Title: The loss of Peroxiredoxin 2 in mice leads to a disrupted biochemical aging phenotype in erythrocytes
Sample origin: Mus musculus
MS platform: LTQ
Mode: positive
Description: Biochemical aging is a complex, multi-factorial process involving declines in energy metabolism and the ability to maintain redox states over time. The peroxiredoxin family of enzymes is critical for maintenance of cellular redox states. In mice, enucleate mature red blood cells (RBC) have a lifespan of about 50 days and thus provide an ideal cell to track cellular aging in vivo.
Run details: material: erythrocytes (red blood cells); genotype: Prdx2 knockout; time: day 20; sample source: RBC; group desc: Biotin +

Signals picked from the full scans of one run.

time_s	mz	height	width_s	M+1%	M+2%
314	496.2	1.5e4	3	-	-
314	623.3	1.5e4	3	-	-
314	132.3	1.2e4	5	-	-
315	390.4	5.0e4	4	-	-
315	408.1	4.1e4	3	-	-
315	265.2	3.5e4	4	-	-
315	416.4	2.6e4	3	-	-
315	220.2	1.2e4	6	-	-
315	334.2	4.8e4	4	-	-
315	213.2	4.8e4	6	-	-
315	165.0	4.1e4	5	-	-
315	546.3	3.9e4	4	-	-
315	171.2	3.7e4	32	-	-
315	393.2	2.9e4	14	-	-
315	231.2	2.7e4	2	-	-
315	590.0	2.7e4	3	-	-
315	155.1	2.6e4	2	-	-
315	182.2	2.6e4	8	-	-
315	351.2	2.5e4	4	-	-
315	782.5	2.5e4	9	-	-
315	786.5	2.5e4	3	-	-
315	807.6	2.1e4	3	-	-
315	738.5	2.1e4	3	-	-
315	591.1	1.9e4	4	-	-
315	473.3	1.7e4	4	-	-
315	490.2	1.5e4	4	-	-
315	799.5	1.4e4	3	-	-
315	816.6	1.3e4	7	-	-
315	226.3	1.1e4	6	-	-
315	509.3	8.0e3	3	-	-
316	129.1	3.7e4	10	-	-
316	281.3	3.4e4	7	-	-
316	805.8	3.0e4	3	-	-
316	242.2	2.8e4	7	-	-
316	124.2	2.5e4	13	-	-
316	475.3	2.2e4	5	-	-
316	178.2	2.1e4	9	-	-
316	214.2	2.1e4	4	-	-
316	233.3	1.7e4	4	-	-
316	704.4	1.6e4	6	-	-
316	887.2	1.5e4	3	-	-
316	693.6	1.4e4	5	-	-
316	148.2	1.3e4	7	-	-
316	511.2	9.5e3	3	-	-
316	277.3	3.9e4	2	-	-
316	196.1	3.7e4	10	-	-
316	103.2	3.5e4	20	-	-
316	533.4	3.0e4	2	-	-
316	114.2	2.9e4	15	-	-
316	840.6	2.7e4	2	-	-
316	466.3	2.6e4	3	-	-
316	803.9	2.5e4	2	-	-
316	333.3	2.5e4	11	-	-
316	164.2	2.3e4	11	-	-
316	232.1	2.0e4	4	-	-
316	818.3	1.7e4	6	-	-
316	767.5	1.6e4	5	-	-
316	560.5	1.3e4	3	-	-
316	221.2	1.2e4	3	-	-
316	923.6	1.1e4	6	-	-
316	194.2	1.1e4	6	-	-
316	531.1	9.6e3	3	-	-
317	404.3	4.8e4	3	-	-
317	286.2	4.6e4	9	-	-
317	267.2	3.7e4	4	-	-
317	701.8	1.9e4	4	-	-
317	678.3	1.6e4	2	-	-
317	266.3	1.6e4	5	-	-
317	580.5	1.5e4	3	-	-
317	575.5	1.5e4	6	-	-
317	530.2	1.3e4	3	-	-
317	587.2	1.2e4	3	-	-
317	636.3	9.5e3	4	-	-
317	751.4	4.4e4	4	-	-
317	306.7	2.8e4	4	-	-
317	172.2	2.7e4	6	-	-
317	757.7	2.1e4	3	-	-
317	218.2	2.0e4	4	-	-
317	670.9	1.8e4	3	-	-
317	904.2	1.8e4	8	-	-
317	874.3	1.3e4	3	-	-
317	425.2	4.9e4	8	-	-
317	327.3	4.3e4	2	-	-
317	717.1	4.3e4	2	-	-
317	296.1	4.3e4	3	-	-
317	289.3	4.0e4	4	-	-
317	310.3	2.8e4	10	-	-
317	517.3	2.6e4	6	-	-
317	294.2	2.3e4	7	-	-
317	788.2	2.0e4	5	-	-
317	842.1	2.0e4	9	-	-
317	619.5	1.8e4	3	-	-
317	596.3	1.7e4	4	-	-
317	754.0	1.6e4	2	-	-
317	518.2	1.5e4	15	-	-
317	819.4	1.5e4	4	-	-
317	474.2	9.6e3	4	-	-
318	375.4	4.6e4	6	-	-
318	690.8	1.8e4	7	-	-
318	682.9	1.2e4	5	-	-
